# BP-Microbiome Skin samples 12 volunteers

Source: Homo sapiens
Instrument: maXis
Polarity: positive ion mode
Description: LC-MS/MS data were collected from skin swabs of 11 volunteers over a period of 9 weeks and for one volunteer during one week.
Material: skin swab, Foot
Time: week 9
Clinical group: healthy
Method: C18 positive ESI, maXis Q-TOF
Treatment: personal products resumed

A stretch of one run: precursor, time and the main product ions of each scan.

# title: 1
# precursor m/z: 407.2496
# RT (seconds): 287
m/z (Th);rel_int
407.252;100
139.049;56
291.170;51
96.930;50
214.121;42
339.265;42
405.266;41
101.060;39
223.130;39
344.211;38
140.058;37
328.240;37
373.232;35
97.098;34
325.971;34
243.162;31
279.050;31
360.234;31
163.116;31
159.115;28
291.227;27
187.071;26
388.268;24
363.255;23
184.141;22
298.955;22
370.876;19
371.106;12
END

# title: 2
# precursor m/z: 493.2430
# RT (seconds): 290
m/z (Th);rel_int
427.259;100
297.006;92
273.111;90
160.986;85
474.182;83
117.074;79
473.269;78
249.116;75
423.221;75
461.318;75
431.795;74
491.298;74
326.111;72
252.955;71
137.102;69
358.196;68
491.230;68
277.084;64
491.342;64
269.189;62
486.722;60
276.125;58
335.176;58
424.302;58
339.170;57
339.217;56
475.325;56
491.263;56
END

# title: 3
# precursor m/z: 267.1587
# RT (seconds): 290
m/z (Th);rel_int
267.157;100
163.107;44
214.916;43
233.137;34
141.088;27
149.136;23
249.191;22
END

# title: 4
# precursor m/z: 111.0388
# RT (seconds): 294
m/z (Th);rel_int
88.023;100
97.029;62
99.888;20
END

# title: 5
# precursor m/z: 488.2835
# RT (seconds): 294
m/z (Th);rel_int
163.114;100
227.126;88
453.252;54
411.251;47
175.141;44
210.123;40
285.166;36
394.956;36
187.098;35
238.123;35
453.347;35
433.296;35
375.299;34
215.132;34
390.885;34
279.192;32
451.310;32
246.134;31
443.254;30
193.786;29
245.130;29
109.068;29
209.119;29
456.277;28
467.307;28
473.316;28
165.128;28
190.101;27
END

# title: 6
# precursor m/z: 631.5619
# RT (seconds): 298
m/z (Th);rel_int
280.262;100
316.285;89
298.271;70
338.270;70
611.240;42
245.227;41
497.273;41
121.045;40
318.211;39
223.127;38
259.212;36
185.054;35
433.271;35
163.149;34
299.282;34
157.085;32
197.193;32
251.247;31
269.180;31
279.139;31
629.390;31
279.262;30
280.300;30
317.296;30
360.264;30
281.269;29
319.184;29
337.046;29
END

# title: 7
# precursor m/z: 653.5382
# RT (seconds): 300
m/z (Th);rel_int
338.271;100
465.032;50
486.261;48
444.389;47
137.095;46
111.080;44
184.071;42
231.114;42
251.162;40
338.314;40
250.989;40
337.181;38
339.267;38
286.898;36
267.165;35
301.145;35
507.315;34
263.115;33
99.075;32
211.162;32
259.164;31
453.216;31
189.090;30
203.128;30
286.057;30
338.193;30
549.274;30
273.019;29
END

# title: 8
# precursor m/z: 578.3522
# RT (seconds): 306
m/z (Th);rel_int
401.220;100
544.310;71
171.105;63
181.095;54
209.116;54
370.242;53
388.304;53
545.401;53
561.323;53
184.082;49
94.072;48
213.110;48
576.321;48
167.106;47
365.190;46
215.132;45
337.101;45
352.183;44
380.260;44
465.255;44
578.349;43
387.231;43
503.374;43
293.175;42
343.106;42
363.183;42
251.124;41
392.152;41
END

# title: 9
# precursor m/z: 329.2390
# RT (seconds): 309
m/z (Th);rel_int
149.060;100
147.074;52
200.201;50
93.070;50
109.103;45
123.044;44
129.073;42
227.136;40
110.106;40
149.087;40
251.181;40
327.660;40
238.163;38
307.122;38
245.227;37
279.192;37
293.171;37
293.198;33
261.110;33
179.139;30
214.255;30
275.198;30
151.184;30
295.278;26
153.050;23
183.176;23
294.289;21
311.239;18
END

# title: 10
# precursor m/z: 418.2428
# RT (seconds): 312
m/z (Th);rel_int
401.216;100
201.111;73
153.055;47
203.151;43
312.264;43
109.064;42
219.063;41
220.182;40
229.150;38
99.079;37
337.240;35
133.105;35
255.163;35
227.055;34
217.090;33
304.140;33
353.198;31
372.140;30
397.056;30
155.108;30
384.240;30
215.132;28
179.009;26
381.257;26
393.062;25
403.216;25
129.054;24
399.238;24
END

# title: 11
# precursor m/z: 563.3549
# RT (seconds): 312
m/z (Th);rel_int
563.356;100
561.346;52
111.078;39
553.335;33
306.937;32
107.966;28
155.106;28
371.245;28
341.238;27
525.242;27
450.807;26
560.546;26
169.125;25
223.097;25
287.208;25
387.231;25
233.097;25
326.265;25
465.281;24
285.200;23
335.187;23
419.280;23
483.325;23
171.108;22
337.141;22
503.289;22
481.321;22
547.312;22
END

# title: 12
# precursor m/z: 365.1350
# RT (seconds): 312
m/z (Th);rel_int
340.236;100
363.245;94
149.097;78
101.069;66
109.064;62
301.149;61
363.293;61
113.133;59
156.078;59
117.070;56
194.900;56
363.179;55
363.207;55
166.085;54
310.244;51
227.070;49
243.097;46
330.954;45
114.097;43
345.204;38
348.247;32
330.173;28
84.050;7
END

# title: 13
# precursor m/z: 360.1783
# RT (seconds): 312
m/z (Th);rel_int
163.075;100
164.076;50
105.034;48
169.083;40
291.190;39
109.101;38
123.077;38
327.203;38
203.111;38
263.257;37
141.093;35
300.955;34
90.976;30
343.006;28
309.240;26
179.078;26
341.245;25
358.196;21
258.297;15
226.941;13
158.942;11
218.160;10
242.118;10
319.131;8
87.947;4
227.789;4
END

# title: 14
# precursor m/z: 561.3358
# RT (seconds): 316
m/z (Th);rel_int
561.339;100
561.332;51
140.086;50
369.308;47
231.174;46
317.106;45
460.887;45
276.170;45
407.856;44
107.090;42
95.093;42
337.217;42
135.082;41
207.137;40
364.958;40
303.167;39
247.093;39
164.062;38
203.148;38
282.107;38
347.105;38
376.159;36
365.137;36
378.193;36
559.321;36
171.103;35
86.065;34
243.094;34
END

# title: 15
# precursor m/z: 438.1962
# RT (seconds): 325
m/z (Th);rel_int
438.193;100
149.097;59
296.674;56
264.161;55
195.017;53
436.276;53
436.303;53
304.130;47
302.983;47
145.107;46
392.140;46
276.152;45
110.075;42
435.289;42
209.096;39
275.208;38
402.259;38
396.285;28
233.243;28
257.085;28
269.193;28
408.390;28
267.103;23
385.855;23
355.950;20
416.281;20
186.124;18
431.911;17
END

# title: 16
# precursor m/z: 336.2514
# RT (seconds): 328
m/z (Th);rel_int
313.115;100
311.123;89
137.137;84
318.154;78
213.168;77
114.095;74
76.044;72
277.219;72
302.191;72
121.102;64
225.112;64
303.197;58
139.046;57
316.168;54
220.176;49
301.183;49
135.038;22
160.119;19
230.075;19
253.242;19
331.293;15
327.005;8
END

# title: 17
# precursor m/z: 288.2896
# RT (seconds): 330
m/z (Th);rel_int
163.038;100
270.283;93
237.096;88
98.107;86
182.091;69
90.978;66
252.272;63
241.277;62
271.182;60
283.102;60
240.261;56
191.007;55
153.158;51
240.919;47
242.273;44
179.142;36
271.290;33
END

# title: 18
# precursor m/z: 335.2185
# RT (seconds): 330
m/z (Th);rel_int
135.119;100
281.195;97
107.036;78
189.116;78
221.189;78
247.142;78
273.219;75
283.206;71
299.158;71
327.142;71
335.223;70
109.080;62
139.074;60
267.158;57
159.077;52
300.173;52
333.072;52
254.015;41
267.867;29
END

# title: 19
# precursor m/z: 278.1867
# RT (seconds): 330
m/z (Th);rel_int
90.980;100
179.091;97
163.152;95
242.103;84
278.187;77
121.032;74
177.157;71
218.107;66
178.087;65
181.132;63
170.090;47
203.085;40
END

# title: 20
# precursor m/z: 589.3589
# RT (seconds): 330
m/z (Th);rel_int
125.092;100
254.145;59
235.217;58
573.258;54
451.255;49
171.109;49
327.180;49
93.070;46
107.084;46
587.385;46
553.336;45
291.203;44
133.089;42
369.270;41
490.963;41
323.181;40
393.188;40
125.059;39
227.136;39
214.092;38
571.347;38
267.106;37
329.234;37
494.135;37
185.119;36
498.169;36
244.123;35
195.142;34
END

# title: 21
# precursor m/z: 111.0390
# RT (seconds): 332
m/z (Th);rel_int
88.023;100
79.021;61
100.031;57
99.016;53
97.023;21
END

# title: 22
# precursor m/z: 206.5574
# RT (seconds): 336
m/z (Th);rel_int
105.033;100
195.052;79
190.891;66
196.048;66
151.111;54
204.052;50
106.035;43
197.016;43
198.013;42
160.991;38
143.997;33
END

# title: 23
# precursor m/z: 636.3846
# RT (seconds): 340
m/z (Th);rel_int
337.104;100
459.753;26
338.105;25
125.096;21
319.152;20
621.312;18
281.136;18
339.109;17
379.211;17
223.136;17
211.110;17
375.234;16
599.357;16
190.096;15
319.237;15
307.195;15
299.254;15
355.218;15
363.259;15
399.067;15
633.341;15
466.216;15
178.995;14
279.199;14
619.337;14
282.905;13
601.353;13
291.193;13
END

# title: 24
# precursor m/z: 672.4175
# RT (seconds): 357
m/z (Th);rel_int
331.286;100
313.277;66
253.170;56
634.237;52
469.329;46
261.219;45
460.239;44
470.328;44
175.133;43
277.223;43
109.099;42
519.323;42
262.919;42
670.342;42
239.238;41
97.096;40
294.203;40
507.289;39
317.032;38
301.221;37
222.190;36
657.017;36
137.105;35
249.144;35
626.213;35
245.143;35
272.212;35
314.273;35
END

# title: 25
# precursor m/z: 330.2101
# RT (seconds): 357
m/z (Th);rel_int
149.060;100
295.258;50
105.035;47
173.027;45
91.056;41
313.171;37
119.046;35
97.104;34
239.244;34
269.186;28
271.206;28
293.219;27
181.030;26
311.204;26
285.187;25
257.247;22
287.188;20
312.078;20
89.893;17
267.096;11
150.923;5
285.714;4
END

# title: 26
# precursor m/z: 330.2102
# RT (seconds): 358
m/z (Th);rel_int
149.058;100
317.666;56
100.084;50
260.247;49
313.188;44
249.181;37
293.154;37
288.078;36
92.066;34
171.012;34
248.256;32
263.125;32
259.081;30
207.028;28
213.052;27
266.966;25
255.230;23
137.132;22
325.125;18
220.280;4
256.231;4
277.875;4
END

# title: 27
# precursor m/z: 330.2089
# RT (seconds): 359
m/z (Th);rel_int
149.059;100
231.228;38
293.746;35
75.026;34
136.115;33
119.083;32
259.247;32
285.012;31
177.017;30
262.145;29
171.011;28
241.182;28
295.230;27
167.096;26
227.025;24
123.116;24
295.268;23
313.326;23
313.178;22
279.235;22
150.135;21
221.219;21
271.123;21
273.949;20
253.214;19
127.112;19
313.991;14
133.002;13
END

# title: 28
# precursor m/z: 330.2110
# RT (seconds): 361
m/z (Th);rel_int
149.060;100
147.115;57
135.117;56
148.091;56
157.122;55
231.068;44
169.199;43
117.072;42
253.211;40
295.226;40
314.248;40
195.050;39
271.218;39
228.928;38
129.051;36
260.198;35
251.162;34
314.315;28
311.916;19
248.247;11
121.126;6
END

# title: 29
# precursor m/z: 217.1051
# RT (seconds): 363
m/z (Th);rel_int
217.107;100
82.946;47
94.049;18
END

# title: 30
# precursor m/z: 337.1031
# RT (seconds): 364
m/z (Th);rel_int
337.102;100
237.154;39
147.113;38
202.174;31
149.138;30
279.295;30
236.968;29
335.151;29
191.100;27
101.061;24
319.223;21
137.135;19
241.237;4
254.912;4
END

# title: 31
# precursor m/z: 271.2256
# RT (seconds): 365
m/z (Th);rel_int
271.222;100
235.209;74
209.916;50
197.155;50
121.093;49
94.083;47
253.144;47
134.104;46
225.219;43
138.007;33
155.106;30
253.209;27
END

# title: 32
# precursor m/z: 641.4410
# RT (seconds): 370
m/z (Th);rel_int
241.160;100
599.040;65
291.170;62
477.447;53
243.953;52
174.099;50
193.159;50
502.991;49
262.126;48
632.597;46
419.182;43
113.097;42
175.091;42
587.382;42
508.180;41
265.154;40
268.140;40
267.903;39
344.237;39
184.071;38
426.204;38
229.163;37
423.332;37
326.215;36
365.134;36
605.284;36
137.135;35
425.330;35
END

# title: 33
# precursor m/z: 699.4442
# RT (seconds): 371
m/z (Th);rel_int
699.435;100
681.409;71
403.240;69
189.113;61
367.229;58
333.229;54
608.996;53
211.090;52
231.047;52
209.113;50
398.166;50
625.377;50
665.446;50
399.220;49
188.802;46
296.201;45
467.341;45
697.279;45
647.477;44
649.234;44
278.068;43
453.259;43
661.376;42
370.268;41
418.112;41
421.134;41
421.171;41
200.150;40
END

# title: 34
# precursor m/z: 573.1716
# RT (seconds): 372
m/z (Th);rel_int
573.167;100
539.488;18
91.056;12
386.210;11
187.115;9
424.273;9
128.152;9
459.284;9
115.971;9
233.073;9
241.163;9
291.258;9
545.953;9
267.197;9
537.348;9
190.178;8
214.212;8
303.236;8
329.159;8
508.162;8
535.326;8
553.326;8
215.132;8
525.060;8
135.117;7
199.984;7
344.735;7
399.182;7
END

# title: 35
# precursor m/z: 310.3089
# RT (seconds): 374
m/z (Th);rel_int
310.311;100
250.253;77
292.304;72
268.264;67
277.207;60
251.225;58
259.209;46
109.028;44
107.968;41
99.081;39
252.244;39
127.092;39
131.071;39
251.257;36
280.293;35
295.186;34
265.257;34
193.123;33
217.134;30
291.244;30
292.262;28
135.041;28
189.108;28
293.260;28
147.113;27
188.900;25
291.201;24
175.136;21
END

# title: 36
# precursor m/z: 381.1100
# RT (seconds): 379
m/z (Th);rel_int
253.192;100
379.153;100
250.086;86
126.023;78
123.079;75
235.175;73
356.115;72
107.968;62
379.292;59
365.308;56
209.165;55
363.316;52
365.258;34
136.870;9
172.223;9
END

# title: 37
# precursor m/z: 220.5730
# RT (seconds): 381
m/z (Th);rel_int
105.031;100
209.067;46
197.017;43
215.016;37
106.039;36
163.076;31
105.073;30
153.986;22
203.185;22
186.097;19
184.797;4
END

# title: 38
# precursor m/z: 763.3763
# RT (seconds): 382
m/z (Th);rel_int
421.230;100
365.139;33
161.137;21
353.161;18
422.235;18
463.233;18
375.226;17
221.074;17
343.161;17
719.761;17
242.257;17
300.149;17
293.205;15
417.256;15
197.052;15
171.139;15
265.173;14
423.234;14
173.127;14
417.296;14
419.278;14
229.154;14
235.126;14
423.090;14
491.241;14
632.002;13
400.256;13
405.030;13
END

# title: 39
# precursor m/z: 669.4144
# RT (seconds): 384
m/z (Th);rel_int
371.165;100
667.408;100
330.339;81
365.132;78
312.338;69
205.082;63
344.221;59
632.321;59
666.416;59
396.181;56
667.373;55
245.249;54
645.324;54
465.233;53
659.409;53
470.208;52
261.139;51
368.228;51
119.087;50
163.091;50
255.147;50
338.200;50
541.184;50
295.203;49
429.114;49
616.249;48
593.409;46
155.106;45
END

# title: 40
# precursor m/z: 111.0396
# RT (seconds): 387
m/z (Th);rel_int
87.005;100
100.035;50
88.020;46
97.024;41
96.018;40
99.878;23
99.065;12
END

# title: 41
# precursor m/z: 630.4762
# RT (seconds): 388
m/z (Th);rel_int
630.474;100
443.267;49
173.101;44
183.109;41
104.106;40
231.189;38
301.187;38
353.262;37
241.142;36
315.688;35
471.314;35
479.199;35
503.294;35
289.141;34
267.165;34
278.104;34
133.088;33
337.207;33
597.362;33
260.218;32
397.385;31
614.436;31
372.171;31
572.284;31
335.115;30
627.457;30
429.213;28
605.225;28
END

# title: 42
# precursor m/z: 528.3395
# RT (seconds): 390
m/z (Th);rel_int
339.292;100
340.285;52
182.115;50
311.257;50
153.090;49
227.202;48
111.080;47
431.118;46
507.513;46
449.976;43
268.854;41
107.090;41
467.344;41
513.356;40
102.127;39
117.886;38
372.160;38
107.966;37
141.128;37
229.102;37
509.117;37
472.297;37
526.391;37
302.167;36
331.214;36
391.169;36
493.312;36
526.314;36
END

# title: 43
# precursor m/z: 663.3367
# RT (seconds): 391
m/z (Th);rel_int
663.342;100
121.102;63
647.427;59
108.094;54
135.004;54
159.090;54
547.324;53
422.678;50
338.910;48
196.132;46
365.137;46
349.194;45
381.914;45
444.268;45
289.179;44
422.212;44
191.109;43
441.336;43
107.080;41
337.163;41
583.461;41
302.223;41
543.388;41
163.109;40
605.352;40
339.170;39
319.195;38
385.176;38
END

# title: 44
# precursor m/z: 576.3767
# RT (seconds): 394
m/z (Th);rel_int
415.239;100
227.121;74
109.101;54
451.331;53
545.902;53
321.094;52
150.137;52
506.868;50
273.190;46
187.112;45
289.209;45
233.095;43
209.121;42
111.116;40
213.128;40
301.142;40
499.347;40
173.119;39
175.139;39
391.294;39
538.367;39
144.114;38
291.726;38
150.021;37
257.075;37
384.217;37
528.130;37
431.192;36
END

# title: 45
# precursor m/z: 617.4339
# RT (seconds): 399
m/z (Th);rel_int
95.907;100
156.080;90
571.043;78
249.172;75
133.087;68
467.199;65
509.660;64
551.378;64
337.097;58
493.128;58
230.166;57
371.090;57
319.226;55
335.759;55
383.111;55
412.292;53
169.197;52
475.347;52
218.163;51
263.044;51
333.192;50
99.116;49
546.325;49
289.182;45
299.213;45
537.168;45
501.329;44
615.426;44
END

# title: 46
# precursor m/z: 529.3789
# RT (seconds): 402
m/z (Th);rel_int
90.066;100
512.356;99
227.133;90
385.246;87
199.125;86
415.203;86
232.121;83
325.271;82
439.254;82
176.113;81
239.164;78
523.853;78
338.277;77
526.906;77
99.057;75
219.118;75
335.209;75
521.358;75
87.045;74
107.084;74
182.096;74
438.296;74
221.142;73
526.436;73
133.086;69
102.065;68
352.175;68
437.285;68
END

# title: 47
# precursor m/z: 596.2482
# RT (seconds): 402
m/z (Th);rel_int
163.075;100
193.089;32
105.032;30
149.059;28
165.098;22
403.240;20
259.199;20
105.047;19
370.126;18
375.261;18
203.145;18
501.324;17
119.041;17
341.099;17
342.112;17
293.229;17
316.119;17
164.077;16
247.117;16
324.254;16
447.159;16
587.906;16
125.096;16
365.133;16
177.107;15
579.410;15
424.334;15
470.126;15
END

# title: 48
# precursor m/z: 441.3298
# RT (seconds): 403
m/z (Th);rel_int
89.059;100
433.815;95
432.812;64
340.204;61
350.253;61
340.229;60
164.103;55
433.321;55
349.223;50
177.109;50
199.130;48
283.182;48
87.045;48
175.120;48
340.217;47
200.797;46
85.105;45
222.139;45
295.692;45
99.120;45
186.129;45
83.087;43
199.161;43
351.698;41
124.078;41
315.187;40
340.709;40
221.141;39
END

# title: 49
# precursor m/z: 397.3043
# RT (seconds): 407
m/z (Th);rel_int
133.086;100
296.174;100
389.292;97
325.870;66
127.076;62
134.091;57
380.784;54
304.702;54
262.020;49
194.110;48
114.090;47
281.706;46
313.745;46
310.312;46
89.054;44
380.260;44
188.103;40
131.071;39
379.300;39
297.205;37
341.282;36
391.188;33
113.135;32
300.297;31
337.181;30
297.040;29
286.094;28
359.318;28
END

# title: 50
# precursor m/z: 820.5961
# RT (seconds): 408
m/z (Th);rel_int
820.595;100
133.084;48
316.232;32
111.116;31
177.114;30
245.143;30
477.381;30
793.996;30
817.490;30
818.606;30
89.062;29
169.199;29
301.275;28
97.104;27
345.230;27
99.120;27
227.130;27
274.917;27
592.827;27
331.105;26
221.136;26
399.150;25
419.182;25
818.453;25
291.163;24
785.466;24
107.090;23
442.087;23
END

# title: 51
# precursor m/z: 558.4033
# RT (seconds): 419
m/z (Th);rel_int
133.084;100
549.896;67
550.391;59
558.399;50
135.103;43
252.165;38
177.107;37
274.180;37
223.174;36
243.152;36
189.110;35
290.739;34
349.725;34
556.177;34
353.254;33
539.866;33
395.877;33
319.049;31
322.267;31
89.060;30
485.306;30
552.862;30
254.157;29
392.742;29
126.103;29
353.172;29
285.284;28
371.236;27
END
